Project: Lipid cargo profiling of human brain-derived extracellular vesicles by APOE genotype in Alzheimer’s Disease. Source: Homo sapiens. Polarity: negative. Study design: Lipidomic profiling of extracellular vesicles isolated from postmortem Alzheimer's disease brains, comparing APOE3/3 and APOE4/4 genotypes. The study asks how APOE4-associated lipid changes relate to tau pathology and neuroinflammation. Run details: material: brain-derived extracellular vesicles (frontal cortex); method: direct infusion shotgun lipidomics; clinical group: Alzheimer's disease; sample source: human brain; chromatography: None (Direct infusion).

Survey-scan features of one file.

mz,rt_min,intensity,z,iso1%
875.679,0.08,1.9e5,-,-
722.514,0.08,1.6e5,-,-
736.488,0.08,1.5e5,-,-
585.435,0.08,1.4e5,-,-
741.506,0.08,1.3e5,-,-
813.585,0.08,1.0e5,-,-
583.432,0.09,1.3e5,-,-
826.490,0.09,1.2e5,-,-
818.629,0.09,1.1e5,-,-
869.555,0.09,1.0e5,-,-
778.578,0.09,4.4e5,-,-
798.566,0.09,1.5e5,-,-
686.605,0.09,1.3e5,-,-
799.530,0.09,1.3e5,-,-
920.927,0.09,1.2e5,-,-
846.622,0.09,1.1e5,-,-
983.922,0.09,1.1e5,-,-
756.519,0.09,9.3e4,-,-
726.545,0.10,1.5e6,-,-
766.540,0.10,6.0e5,-,-
807.553,0.10,4.5e5,-,-
751.549,0.10,3.7e5,1,50
776.561,0.10,3.5e5,1,74
865.656,0.10,3.3e5,1,39
867.597,0.10,3.1e5,1,36
699.981,0.10,1.8e5,-,-
838.679,0.10,1.3e5,-,-
778.539,0.10,1.2e5,-,-
870.554,0.10,1.2e5,-,-
823.533,0.10,1.1e5,-,-
600.533,0.10,1.1e5,-,-
890.687,0.10,1.1e5,-,-
822.684,0.10,1.0e5,-,-
708.438,0.10,9.9e4,-,-
849.644,0.11,7.8e5,-,-
823.583,0.11,7.7e5,-,-
762.567,0.11,6.3e5,-,-
876.671,0.11,4.2e5,-,-
791.543,0.11,4.1e5,-,-
846.660,0.11,3.7e5,-,-
863.614,0.11,2.4e5,-,-
901.629,0.11,1.9e5,-,-
911.566,0.11,1.8e5,-,-
821.632,0.11,1.8e5,-,-
860.658,0.11,1.8e5,-,-
854.522,0.11,1.7e5,-,-
781.538,0.11,1.5e5,-,-
830.630,0.11,1.4e5,-,-
852.506,0.11,1.4e5,-,-
659.540,0.11,1.3e5,-,-
886.512,0.11,1.2e5,-,-
798.647,0.11,1.2e5,-,-
931.639,0.11,1.2e5,-,-
835.569,0.11,1.2e5,-,-
859.535,0.12,3.0e5,-,-
760.551,0.12,1.9e5,-,-
763.511,0.12,1.6e5,-,-
843.632,0.12,1.4e5,-,-
880.611,0.12,1.4e5,-,-
671.595,0.12,1.3e5,-,-
655.564,0.12,1.1e5,-,-
589.498,0.12,1.0e5,-,-
725.514,0.14,9.8e4,-,-
728.563,0.15,3.9e5,1,61
767.543,0.15,3.1e5,-,-
825.580,0.15,2.4e5,-,-
627.532,0.15,1.2e5,-,-
632.493,0.15,1.2e5,-,-
871.536,0.15,1.1e5,-,-
949.530,0.15,9.9e4,-,-
708.947,0.15,9.6e4,-,-
876.589,0.15,9.4e4,-,-
762.508,0.16,1.6e5,-,-
776.943,0.16,1.1e5,-,-
625.955,0.16,1.1e5,-,-
784.940,0.16,1.8e5,-,-
882.515,0.16,1.7e5,-,-
765.528,0.16,1.4e5,-,-
800.509,0.16,1.4e5,-,-
992.924,0.16,1.1e5,-,-
812.509,0.16,1.0e5,-,-
562.315,0.16,1.0e5,-,-
671.467,0.17,1.6e5,-,-
908.927,0.17,1.4e5,-,-
832.515,0.17,1.3e5,-,-
592.363,0.17,1.3e5,-,-
874.674,0.17,1.2e5,-,-
732.496,0.17,1.2e5,-,-
724.530,0.17,1.1e5,-,-
574.958,0.17,1.0e5,-,-
796.563,0.18,2.0e5,-,-
860.539,0.18,1.4e5,-,-
917.542,0.18,1.4e5,-,-
826.562,0.18,1.2e5,-,-
645.507,0.18,9.7e4,-,-
749.533,0.19,2.1e5,-,-
872.533,0.20,1.1e5,-,-
675.942,0.22,9.0e4,-,-
942.928,0.25,1.1e5,-,-
870.515,0.26,9.9e4,-,-
818.490,0.27,1.6e5,-,-
796.516,0.27,1.2e5,-,-
608.437,0.28,1.6e5,-,-
585.435,0.28,1.1e5,-,-
708.438,0.28,9.7e4,-,-
843.633,0.29,1.1e5,-,-
852.506,0.29,1.1e5,-,-
826.562,0.29,1.1e5,-,-
874.675,0.29,1.1e5,-,-
628.480,0.29,9.1e4,-,-
658.239,0.30,1.7e5,-,-
714.302,0.30,1.5e5,-,-
736.488,0.30,1.4e5,-,-
893.539,0.30,1.3e5,-,-
578.276,0.30,1.2e5,-,-
805.504,0.30,1.1e5,-,-
600.533,0.30,1.1e5,-,-
818.550,0.31,1.4e5,-,-
835.569,0.31,1.3e5,-,-
788.582,0.31,9.9e4,-,-
877.675,0.32,2.8e5,1,50
901.547,0.32,1.8e5,-,-
792.556,0.32,1.7e5,-,-
813.585,0.32,1.2e5,-,-
890.686,0.32,1.1e5,-,-
737.511,0.32,1.0e5,-,-
594.342,0.32,1.0e5,-,-
784.514,0.33,1.3e5,-,-
860.675,0.33,1.2e5,-,-
703.508,0.33,1.0e5,-,-
819.493,0.33,9.1e4,-,-
756.519,0.35,1.1e5,-,-
830.630,0.35,1.1e5,-,-
655.564,0.35,1.0e5,-,-
622.373,0.38,9.3e4,-,-
715.004,0.39,2.1e5,-,-
850.524,0.39,1.5e5,-,-
800.509,0.39,1.3e5,-,-
797.534,0.39,1.2e5,-,-
641.351,0.39,1.0e5,-,-
617.948,0.42,1.2e5,-,-
627.533,0.42,1.0e5,-,-
931.639,0.42,1.0e5,-,-
727.493,0.42,9.9e4,-,-
859.536,0.43,2.2e5,-,-
686.606,0.43,1.6e5,-,-
903.609,0.43,1.6e5,-,-
819.538,0.43,1.4e5,-,-
872.532,0.43,1.1e5,-,-
681.525,0.43,1.1e5,-,-
600.533,0.43,1.0e5,-,-
583.432,0.43,1.0e5,-,-
874.676,0.43,9.9e4,-,-
832.609,0.43,9.7e4,-,-
717.528,0.43,2.3e5,-,-
822.563,0.43,1.9e5,-,-
671.595,0.43,1.4e5,-,-
974.790,0.43,1.3e5,-,-
866.660,0.43,1.2e5,-,-
657.505,0.43,1.1e5,-,-
740.523,0.43,9.4e4,-,-
823.533,0.44,1.4e5,-,-
594.380,0.44,1.2e5,-,-
652.480,0.44,1.0e5,-,-
845.538,0.44,9.9e4,-,-
660.524,0.44,9.3e4,-,-
809.939,0.45,9.7e4,-,-
687.608,0.45,9.4e4,-,-
880.611,0.46,9.2e4,-,-
799.566,0.48,1.2e5,-,-
682.509,0.49,1.0e5,-,-
712.620,0.49,9.8e4,-,-
745.560,0.50,2.1e5,-,-
900.527,0.50,1.0e5,-,-
698.472,0.50,9.9e4,-,-
817.936,0.50,9.7e4,-,-
701.997,0.50,9.6e4,-,-
870.553,0.50,9.5e4,-,-
725.514,0.50,9.1e4,-,-
619.918,0.52,1.0e5,-,-
715.511,0.52,9.3e4,-,-
703.507,0.53,1.2e5,-,-
681.525,0.55,9.5e4,-,-
655.564,0.55,9.1e4,-,-
775.936,0.56,9.2e4,-,-
798.566,0.57,1.3e5,-,-
700.486,0.57,1.2e5,-,-
851.528,0.57,1.1e5,-,-
804.518,0.59,1.0e5,-,-
756.557,0.60,1.1e5,-,-
793.560,0.61,9.5e4,-,-
797.535,0.62,9.9e4,-,-
607.936,0.63,9.4e4,-,-
594.342,0.63,9.2e4,-,-
699.608,0.64,1.1e5,-,-
940.832,0.64,1.0e5,-,-
752.560,0.65,1.3e5,-,-
594.380,0.65,1.0e5,-,-
643.556,0.66,1.1e5,-,-
700.603,0.66,1.0e5,-,-
655.564,0.66,9.5e4,-,-
887.850,0.66,9.4e4,-,-
876.937,0.66,9.2e4,-,-
943.805,0.67,1.0e5,-,-
792.555,0.68,2.3e5,-,-
868.609,0.68,9.9e4,-,-
854.521,0.68,9.6e4,-,-
745.523,0.68,9.1e4,-,-
736.989,0.70,1.3e5,-,-
827.522,0.70,1.2e5,-,-
687.608,0.70,1.1e5,-,-
835.648,0.71,1.2e5,-,-
792.554,0.74,1.4e5,-,-
722.515,0.74,1.4e5,-,-
781.538,0.74,1.3e5,-,-
880.612,0.74,1.1e5,-,-
775.937,0.74,9.3e4,-,-
878.668,0.75,1.2e5,-,-
669.580,0.75,1.1e5,-,-
667.945,0.76,1.3e5,-,-
949.531,0.76,9.4e4,-,-
676.949,0.77,9.6e4,-,-
876.938,0.77,1.1e5,-,-
846.622,0.78,1.1e5,-,-
833.649,0.78,9.5e4,-,-
683.502,0.79,9.9e4,-,-
674.268,0.79,9.1e4,-,-
759.942,0.80,1.4e5,-,-
795.598,0.81,1.4e5,-,-
890.687,0.81,1.0e5,-,-
832.515,0.82,1.2e5,-,-
764.538,0.84,1.1e5,-,-
931.639,0.85,1.3e5,-,-
830.630,0.85,1.1e5,-,-
585.435,0.86,1.3e5,-,-
592.950,0.86,1.3e5,-,-
845.539,0.86,1.1e5,-,-
756.556,0.86,9.6e4,-,-
900.528,0.86,9.4e4,-,-
657.505,0.87,1.3e5,-,-
682.509,0.87,1.2e5,-,-
699.608,0.87,9.5e4,-,-
799.567,0.87,9.4e4,-,-
731.488,0.87,9.3e4,-,-
760.552,0.88,1.3e5,-,-
874.675,0.88,1.3e5,-,-
876.653,0.88,1.1e5,-,-
630.552,0.88,1.1e5,-,-
859.629,0.88,1.1e5,-,-
782.569,0.88,1.0e5,-,-
837.624,0.89,9.8e4,-,-
796.516,0.90,1.2e5,-,-
694.476,0.91,9.2e4,-,-
916.619,0.91,9.1e4,-,-
594.380,0.91,9.5e4,-,-
837.549,0.93,4.9e5,-,-
808.668,0.93,1.1e5,-,-
639.513,0.93,9.2e4,-,-
840.534,0.94,1.8e5,-,-
898.510,0.94,1.5e5,-,-
614.529,0.94,1.3e5,-,-
784.512,0.94,1.2e5,-,-
854.521,0.94,1.2e5,-,-
818.490,0.94,1.2e5,-,-
674.269,0.94,1.0e5,-,-
631.509,0.95,1.5e5,-,-
878.668,0.95,1.4e5,-,-
808.528,0.95,1.4e5,-,-
634.337,0.95,1.1e5,-,-
562.315,0.95,9.8e4,-,-
725.514,0.95,9.8e4,-,-
861.598,0.95,9.4e4,-,-
880.612,0.95,9.1e4,-,-
792.555,0.96,1.4e5,-,-
826.561,0.96,1.1e5,-,-
796.562,0.98,3.0e5,-,-
717.942,0.98,1.4e5,-,-
833.649,0.98,1.2e5,-,-
866.660,0.98,1.2e5,-,-
700.486,0.98,1.1e5,-,-
902.548,0.98,9.9e4,-,-
782.569,0.98,9.6e4,-,-
601.461,0.98,1.4e5,-,-
900.527,0.98,1.1e5,-,-
630.552,0.98,9.1e4,-,-
842.935,0.99,1.3e5,-,-
703.507,0.99,9.9e4,-,-
727.493,0.99,9.9e4,-,-
813.585,1.02,9.4e4,-,-
578.276,1.03,1.2e5,-,-
784.511,1.03,1.0e5,-,-
750.504,1.03,1.0e5,-,-
655.564,1.03,1.0e5,-,-
804.518,1.03,9.5e4,-,-
708.438,1.04,1.5e5,-,-
722.515,1.04,1.1e5,-,-
892.931,1.04,9.5e4,-,-
796.562,1.06,3.1e5,-,-
827.521,1.06,1.4e5,-,-
756.519,1.06,1.2e5,-,-
712.620,1.06,1.0e5,-,-
845.538,1.07,1.1e5,-,-
556.305,1.07,9.4e4,-,-
949.530,1.08,9.3e4,-,-
594.380,1.09,1.1e5,-,-
805.504,1.09,1.1e5,-,-
562.315,1.09,9.3e4,-,-
736.990,1.10,1.6e5,-,-
942.928,1.10,9.7e4,-,-
726.948,1.11,9.2e4,-,-
826.561,1.12,1.2e5,-,-
698.472,1.12,1.2e5,-,-
823.566,1.12,9.5e4,-,-
681.525,1.13,1.1e5,-,-
797.534,1.13,1.1e5,-,-
749.533,1.14,1.9e5,-,-
742.942,1.14,1.4e5,-,-
652.480,1.14,1.0e5,-,-
622.373,1.14,9.8e4,-,-
779.521,1.15,9.6e4,-,-
626.952,1.15,9.1e4,-,-
709.945,1.16,1.3e5,-,-
657.505,1.16,9.2e4,-,-
811.570,1.17,9.8e4,-,-
584.952,1.17,9.4e4,-,-
699.608,1.17,9.1e4,-,-
674.268,1.18,9.2e4,-,-
727.493,1.20,1.2e5,-,-
725.514,1.25,9.9e4,-,-
614.529,1.25,1.3e5,-,-
594.380,1.25,1.0e5,-,-
576.955,1.25,9.9e4,-,-
701.495,1.26,1.1e5,2,81
772.523,1.28,1.7e5,-,-
762.507,1.28,1.2e5,-,-
774.966,1.28,9.2e4,-,-
835.648,1.29,1.1e5,-,-
906.661,1.29,1.1e5,-,-
684.946,1.29,9.2e4,-,-
766.573,1.30,1.2e6,-,-
848.639,1.30,9.2e5,-,-
768.569,1.30,3.5e5,-,-
776.560,1.30,2.5e5,-,-
832.645,1.30,1.9e5,-,-
798.553,1.30,1.9e5,-,-
817.537,1.30,1.6e5,-,-
917.542,1.30,1.2e5,-,-
712.620,1.30,1.1e5,-,-
742.498,1.30,1.1e5,-,-
737.511,1.30,1.1e5,-,-
694.476,1.30,1.0e5,-,-
729.527,1.30,9.8e4,-,-
639.513,1.30,9.6e4,-,-
837.624,1.30,9.3e4,-,-
858.661,1.31,7.9e5,-,-
846.643,1.31,7.4e5,-,-
864.652,1.31,7.2e5,-,-
834.624,1.31,5.9e5,-,-
850.637,1.31,3.4e5,1,43
793.536,1.31,3.3e5,-,-
768.516,1.31,2.2e5,-,-
763.526,1.31,2.0e5,-,-
860.674,1.31,1.8e5,-,-
798.566,1.31,1.7e5,-,-
818.550,1.31,1.6e5,-,-
714.302,1.31,1.6e5,-,-
860.540,1.31,1.5e5,-,-
632.492,1.31,1.5e5,-,-
795.598,1.31,1.4e5,1,49
589.498,1.31,1.4e5,-,-
843.633,1.31,1.4e5,-,-
773.554,1.31,1.3e5,-,-
876.653,1.31,1.2e5,1,75
878.631,1.31,1.1e5,-,-
655.564,1.31,1.1e5,-,-
681.525,1.31,1.1e5,-,-
683.503,1.31,1.0e5,-,-
687.608,1.31,1.0e5,-,-
700.602,1.31,9.9e4,-,-
940.831,1.32,1.4e5,-,-
698.974,1.32,1.3e5,-,-
578.276,1.32,1.2e5,-,-
943.805,1.32,9.8e4,-,-
641.351,1.32,9.8e4,-,-
556.305,1.32,9.6e4,-,-
808.512,1.32,1.5e5,-,-
804.517,1.32,1.1e5,-,-
715.510,1.32,9.9e4,-,-
682.575,1.32,9.2e4,-,-
745.523,1.34,9.3e4,-,-
931.639,1.35,9.8e4,-,-
792.938,1.36,1.0e5,-,-
710.974,1.36,9.2e4,-,-
752.501,1.39,1.6e5,-,-
699.608,1.39,1.1e5,-,-
804.540,1.40,1.5e5,-,-
826.561,1.40,1.4e5,-,-
647.467,1.40,9.6e4,-,-
792.555,1.41,1.4e5,-,-
830.630,1.41,1.3e5,-,-
